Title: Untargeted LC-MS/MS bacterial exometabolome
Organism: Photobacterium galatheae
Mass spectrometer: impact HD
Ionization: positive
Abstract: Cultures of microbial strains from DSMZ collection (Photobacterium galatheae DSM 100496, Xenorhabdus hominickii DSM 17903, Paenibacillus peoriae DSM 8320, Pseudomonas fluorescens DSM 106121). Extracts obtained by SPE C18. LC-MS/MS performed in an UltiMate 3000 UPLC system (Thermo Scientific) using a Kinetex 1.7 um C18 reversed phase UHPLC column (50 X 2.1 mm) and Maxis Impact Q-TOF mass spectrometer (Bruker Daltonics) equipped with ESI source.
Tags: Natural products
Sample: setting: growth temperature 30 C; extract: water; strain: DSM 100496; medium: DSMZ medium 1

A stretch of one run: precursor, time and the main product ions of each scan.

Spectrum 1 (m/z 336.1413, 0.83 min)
67.996 ... 31
86.012 ... 378
103.009 ... 30
120.040 ... 604
121.044 ... 51
188.040 ... 31
189.058 ... 999
190.060 ... 55

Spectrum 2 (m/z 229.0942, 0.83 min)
70.012 ... 69
72.029 ... 278
83.996 ... 999
86.049 ... 72
98.929 ... 52
116.031 ... 99
118.046 ... 83
134.959 ... 44
138.055 ... 128
183.083 ... 113

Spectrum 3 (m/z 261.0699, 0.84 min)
83.996 ... 999
98.930 ... 686
104.009 ... 371
116.945 ... 418
130.012 ... 257
132.994 ... 569
134.959 ... 261
150.024 ... 376
167.050 ... 390
213.062 ... 243

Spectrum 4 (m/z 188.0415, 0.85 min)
91.007 ... 222
115.013 ... 387
116.018 ... 99
117.016 ... 223
118.024 ... 999
119.028 ... 93
142.029 ... 262
143.037 ... 857
144.044 ... 288
146.024 ... 289

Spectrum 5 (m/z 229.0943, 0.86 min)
72.029 ... 267
83.996 ... 999
84.998 ... 65
86.048 ... 171
98.929 ... 60
110.028 ... 93
116.029 ... 165
118.045 ... 108
138.054 ... 168
183.083 ... 256

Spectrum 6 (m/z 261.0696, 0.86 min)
83.996 ... 999
98.931 ... 649
104.009 ... 468
116.945 ... 502
130.011 ... 260
132.993 ... 645
134.959 ... 273
150.023 ... 358
167.049 ... 452
213.060 ... 271

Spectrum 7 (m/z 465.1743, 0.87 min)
86.049 ... 47
120.040 ... 72
136.040 ... 46
144.046 ... 43
146.024 ... 231
188.042 ... 999
189.045 ... 189
201.097 ... 58
205.070 ... 212
206.072 ... 47

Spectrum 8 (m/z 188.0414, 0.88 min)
91.008 ... 207
115.013 ... 459
117.017 ... 180
118.024 ... 999
119.027 ... 102
142.029 ... 288
143.036 ... 855
144.044 ... 237
146.025 ... 240
170.028 ... 90

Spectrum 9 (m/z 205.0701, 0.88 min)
115.012 ... 228
118.024 ... 999
130.026 ... 204
132.043 ... 319
142.029 ... 247
143.036 ... 513
144.044 ... 423
146.025 ... 992
159.058 ... 153
170.028 ... 214

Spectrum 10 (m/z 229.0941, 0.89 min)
70.013 ... 56
72.029 ... 465
83.996 ... 999
84.032 ... 77
86.049 ... 95
116.029 ... 257
118.046 ... 90
138.055 ... 198
155.082 ... 89
183.083 ... 250

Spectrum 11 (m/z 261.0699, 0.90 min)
83.996 ... 999
86.048 ... 259
98.930 ... 564
104.009 ... 506
116.945 ... 345
130.012 ... 292
132.993 ... 504
134.958 ... 260
150.024 ... 373
167.050 ... 415

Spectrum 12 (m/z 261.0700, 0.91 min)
83.996 ... 999
98.930 ... 730
104.009 ... 312
116.945 ... 319
130.011 ... 283
132.993 ... 471
134.959 ... 232
150.023 ... 318
167.050 ... 392
213.061 ... 238

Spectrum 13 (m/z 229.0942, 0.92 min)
70.014 ... 67
72.029 ... 400
83.996 ... 999
86.047 ... 191
116.029 ... 196
116.947 ... 72
118.044 ... 58
138.054 ... 172
155.082 ... 82
183.083 ... 259

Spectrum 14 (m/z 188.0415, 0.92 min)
91.009 ... 185
115.013 ... 434
116.018 ... 95
117.016 ... 139
118.025 ... 999
142.029 ... 202
143.036 ... 561
144.044 ... 314
146.025 ... 364
170.028 ... 127

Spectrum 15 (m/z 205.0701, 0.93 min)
115.013 ... 194
118.024 ... 999
130.027 ... 190
132.042 ... 316
142.029 ... 249
143.037 ... 518
144.044 ... 427
146.024 ... 910
159.058 ... 178
170.028 ... 199

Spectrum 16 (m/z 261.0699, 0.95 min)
83.996 ... 999
98.930 ... 787
104.009 ... 394
116.945 ... 507
130.012 ... 263
132.994 ... 416
134.959 ... 351
150.025 ... 312
167.050 ... 672
195.049 ... 334

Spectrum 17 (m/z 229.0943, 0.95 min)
70.013 ... 187
72.029 ... 322
83.996 ... 999
86.049 ... 256
110.052 ... 78
116.029 ... 306
118.045 ... 150
138.053 ... 128
155.082 ... 78
183.083 ... 272

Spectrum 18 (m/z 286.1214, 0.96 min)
84.031 ... 71
84.991 ... 126
112.994 ... 147
113.065 ... 393
141.066 ... 999
142.065 ... 99
169.066 ... 284
183.085 ... 59
211.082 ... 378
212.084 ... 76

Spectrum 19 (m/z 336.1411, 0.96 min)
86.012 ... 109
103.010 ... 56
120.040 ... 999
121.042 ... 39
130.027 ... 34
166.052 ... 32
189.058 ... 405
235.083 ... 96

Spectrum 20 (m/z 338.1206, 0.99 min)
86.013 ... 85
103.011 ... 37
120.040 ... 999
121.044 ... 75
166.055 ... 33
189.058 ... 241
190.060 ... 38
218.055 ... 41
223.081 ... 34
235.085 ... 123

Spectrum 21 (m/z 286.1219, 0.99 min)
84.032 ... 51
84.992 ... 147
86.048 ... 74
112.992 ... 203
113.065 ... 386
127.048 ... 46
141.065 ... 999
142.070 ... 59
169.065 ... 294
211.081 ... 231

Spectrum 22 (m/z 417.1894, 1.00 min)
83.996 ... 78
86.011 ... 90
86.048 ... 501
127.012 ... 78
132.027 ... 999
145.024 ... 250
155.048 ... 81
171.047 ... 97
173.025 ... 339
258.124 ... 112

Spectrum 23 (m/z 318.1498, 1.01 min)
83.996 ... 144
86.049 ... 337
104.010 ... 84
132.063 ... 440
141.030 ... 136
142.015 ... 198
157.101 ... 109
159.043 ... 999
160.046 ... 88
187.042 ... 115

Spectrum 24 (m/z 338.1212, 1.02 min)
86.012 ... 74
103.010 ... 37
120.040 ... 999
121.043 ... 105
130.027 ... 40
166.054 ... 60
189.058 ... 190
235.084 ... 105

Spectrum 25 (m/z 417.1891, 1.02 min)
86.012 ... 135
86.048 ... 607
127.009 ... 74
132.027 ... 999
145.025 ... 209
171.043 ... 80
173.024 ... 343
187.042 ... 81
258.124 ... 94
317.034 ... 91

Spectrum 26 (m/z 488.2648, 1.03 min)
84.032 ... 541
86.048 ... 490
129.063 ... 569
155.084 ... 833
217.056 ... 999
229.094 ... 489
245.055 ... 731
297.211 ... 479
444.274 ... 798
486.251 ... 868

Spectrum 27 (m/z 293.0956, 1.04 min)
83.996 ... 201
91.008 ... 93
119.008 ... 151
120.040 ... 66
123.005 ... 215
136.038 ... 999
137.041 ... 102
147.008 ... 139
165.022 ... 321
182.051 ... 110

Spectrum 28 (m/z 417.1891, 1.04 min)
86.013 ... 172
86.049 ... 635
132.028 ... 999
133.029 ... 78
145.025 ... 284
171.045 ... 60
173.024 ... 359
245.126 ... 59
258.123 ... 76
317.029 ... 73

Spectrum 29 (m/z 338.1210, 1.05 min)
86.013 ... 63
103.010 ... 49
120.040 ... 999
121.043 ... 93
166.054 ... 88
189.059 ... 204
235.085 ... 128

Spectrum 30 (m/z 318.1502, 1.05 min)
83.996 ... 153
86.048 ... 280
87.992 ... 79
102.010 ... 102
120.042 ... 78
132.063 ... 302
141.030 ... 133
142.014 ... 244
150.027 ... 118
159.043 ... 999

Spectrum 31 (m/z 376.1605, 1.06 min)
83.996 ... 322
86.048 ... 547
102.011 ... 799
130.012 ... 187
132.063 ... 350
182.014 ... 301
197.100 ... 323
199.045 ... 277
217.057 ... 999
245.053 ... 236

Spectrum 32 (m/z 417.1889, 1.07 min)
86.012 ... 138
86.049 ... 643
127.046 ... 110
132.028 ... 999
145.025 ... 324
155.047 ... 65
171.044 ... 98
173.024 ... 235
245.128 ... 65
258.123 ... 66

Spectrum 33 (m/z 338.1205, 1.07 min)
86.012 ... 73
103.011 ... 40
120.040 ... 999
121.044 ... 63
130.026 ... 38
145.026 ... 47
166.053 ... 94
189.058 ... 161
223.081 ... 32
235.086 ... 127

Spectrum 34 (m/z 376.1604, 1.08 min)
83.996 ... 679
86.049 ... 510
102.011 ... 905
132.063 ... 306
182.015 ... 568
197.099 ... 306
199.042 ... 369
201.096 ... 169
217.056 ... 999
243.110 ... 315

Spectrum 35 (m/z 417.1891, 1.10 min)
86.012 ... 211
86.048 ... 722
127.048 ... 81
132.027 ... 999
145.025 ... 330
171.042 ... 70
173.023 ... 246
258.124 ... 80
302.121 ... 137
371.229 ... 86

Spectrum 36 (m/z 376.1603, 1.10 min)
83.996 ... 467
86.049 ... 297
102.010 ... 831
132.063 ... 251
172.029 ... 154
182.015 ... 273
197.097 ... 140
201.095 ... 154
217.056 ... 999
243.113 ... 236

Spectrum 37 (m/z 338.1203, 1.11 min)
86.012 ... 62
103.010 ... 44
120.040 ... 999
121.045 ... 85
130.026 ... 54
145.024 ... 65
166.054 ... 152
177.071 ... 40
189.060 ... 135
235.084 ... 156

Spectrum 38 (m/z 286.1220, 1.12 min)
84.991 ... 107
86.048 ... 68
96.035 ... 79
110.028 ... 59
112.993 ... 223
113.065 ... 350
141.066 ... 999
142.067 ... 65
169.064 ... 135
211.082 ... 310

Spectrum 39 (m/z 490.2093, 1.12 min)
86.049 ... 257
102.011 ... 424
187.078 ... 368
189.058 ... 254
201.096 ... 318
212.067 ... 413
217.056 ... 999
229.095 ... 378
245.055 ... 637
360.091 ... 511

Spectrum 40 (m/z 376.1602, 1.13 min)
83.996 ... 523
86.048 ... 283
102.011 ... 987
130.011 ... 269
132.064 ... 365
182.015 ... 445
197.101 ... 147
217.056 ... 999
243.113 ... 155
245.054 ... 156

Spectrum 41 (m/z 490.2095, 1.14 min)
102.011 ... 438
132.027 ... 278
155.083 ... 258
187.080 ... 322
201.096 ... 302
217.057 ... 999
229.094 ... 321
245.055 ... 678
360.092 ... 529
444.274 ... 307

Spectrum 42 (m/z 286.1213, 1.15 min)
83.995 ... 51
84.031 ... 52
84.992 ... 161
112.993 ... 202
113.066 ... 254
114.067 ... 62
141.066 ... 999
142.070 ... 66
169.066 ... 250
211.081 ... 234

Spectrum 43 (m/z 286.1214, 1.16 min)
84.032 ... 39
84.992 ... 168
86.049 ... 70
96.033 ... 39
112.992 ... 197
113.066 ... 412
141.065 ... 999
142.069 ... 81
169.066 ... 371
211.081 ... 292

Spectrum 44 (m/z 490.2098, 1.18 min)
86.049 ... 332
102.010 ... 256
187.079 ... 316
201.097 ... 319
212.068 ... 282
217.056 ... 999
229.096 ... 262
245.055 ... 694
246.123 ... 312
360.092 ... 440

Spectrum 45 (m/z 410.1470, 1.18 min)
83.997 ... 73
102.010 ... 75
103.009 ... 84
120.041 ... 999
121.044 ... 106
133.020 ... 79
148.024 ... 87
218.054 ... 110
235.084 ... 412
236.087 ... 94

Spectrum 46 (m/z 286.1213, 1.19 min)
84.033 ... 46
84.992 ... 174
110.028 ... 67
112.993 ... 286
113.066 ... 425
127.047 ... 51
141.066 ... 999
142.068 ... 45
169.065 ... 343
211.082 ... 355

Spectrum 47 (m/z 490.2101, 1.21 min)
86.048 ... 602
102.010 ... 495
132.027 ... 433
189.056 ... 343
212.067 ... 347
217.057 ... 999
229.094 ... 623
245.056 ... 760
360.092 ... 439
444.273 ... 445

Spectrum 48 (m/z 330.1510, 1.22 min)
83.995 ... 112
86.049 ... 89
104.990 ... 345
116.028 ... 46
129.026 ... 45
149.025 ... 999
150.027 ... 68
187.081 ... 70
197.098 ... 93
291.070 ... 42

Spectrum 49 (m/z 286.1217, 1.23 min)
84.033 ... 35
84.992 ... 126
86.048 ... 68
112.992 ... 253
113.065 ... 456
141.065 ... 999
142.067 ... 64
169.065 ... 366
211.082 ... 382

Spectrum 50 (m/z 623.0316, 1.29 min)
393.960 ... 159
413.967 ... 141
415.963 ... 110
455.981 ... 144
475.988 ... 185
477.983 ... 316
540.003 ... 882
541.006 ... 91
558.015 ... 295
623.033 ... 999

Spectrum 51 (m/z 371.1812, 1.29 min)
83.996 ... 403
86.049 ... 198
102.010 ... 83
129.028 ... 349
130.011 ... 999
147.041 ... 465
197.101 ... 471
198.102 ... 90
303.071 ... 165
304.071 ... 145

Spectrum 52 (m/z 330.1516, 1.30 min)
83.997 ... 54
86.049 ... 139
104.989 ... 285
110.031 ... 35
149.024 ... 999
150.028 ... 41
187.078 ... 55
197.102 ... 132
247.079 ... 40

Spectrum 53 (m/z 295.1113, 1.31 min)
83.996 ... 194
103.010 ... 92
110.028 ... 75
120.040 ... 999
120.989 ... 84
121.043 ... 87
150.932 ... 86
166.054 ... 135
186.061 ... 86
212.982 ... 93

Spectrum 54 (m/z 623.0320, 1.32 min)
331.940 ... 95
393.960 ... 156
413.969 ... 117
415.964 ... 107
455.980 ... 154
475.987 ... 209
477.983 ... 338
540.003 ... 932
558.013 ... 323
623.032 ... 999

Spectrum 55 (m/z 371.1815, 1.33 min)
83.996 ... 524
86.048 ... 212
102.011 ... 91
129.028 ... 357
130.011 ... 999
131.015 ... 78
147.042 ... 474
197.101 ... 770
198.102 ... 111
322.085 ... 83

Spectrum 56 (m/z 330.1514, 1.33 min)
83.996 ... 116
86.049 ... 146
104.990 ... 380
106.005 ... 45
149.025 ... 999
150.026 ... 66
187.076 ... 44
197.100 ... 152
247.082 ... 52
291.074 ... 38

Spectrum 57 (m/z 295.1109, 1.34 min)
83.996 ... 271
98.929 ... 70
100.973 ... 146
116.944 ... 93
120.041 ... 999
121.044 ... 134
132.918 ... 69
150.932 ... 116
166.054 ... 154
232.073 ... 106

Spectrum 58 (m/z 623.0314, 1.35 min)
393.960 ... 161
413.967 ... 122
415.962 ... 143
455.980 ... 183
475.987 ... 214
477.983 ... 341
540.003 ... 912
541.007 ... 103
558.013 ... 309
623.032 ... 999

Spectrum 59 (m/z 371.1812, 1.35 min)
83.996 ... 303
86.048 ... 272
101.028 ... 160
110.027 ... 160
129.027 ... 255
130.012 ... 999
147.042 ... 467
197.102 ... 686
303.065 ... 213
304.071 ... 170

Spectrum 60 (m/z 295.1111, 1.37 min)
83.996 ... 187
98.928 ... 91
100.971 ... 107
103.009 ... 100
120.040 ... 999
130.012 ... 79
150.934 ... 148
166.054 ... 243
186.066 ... 112
231.088 ... 76
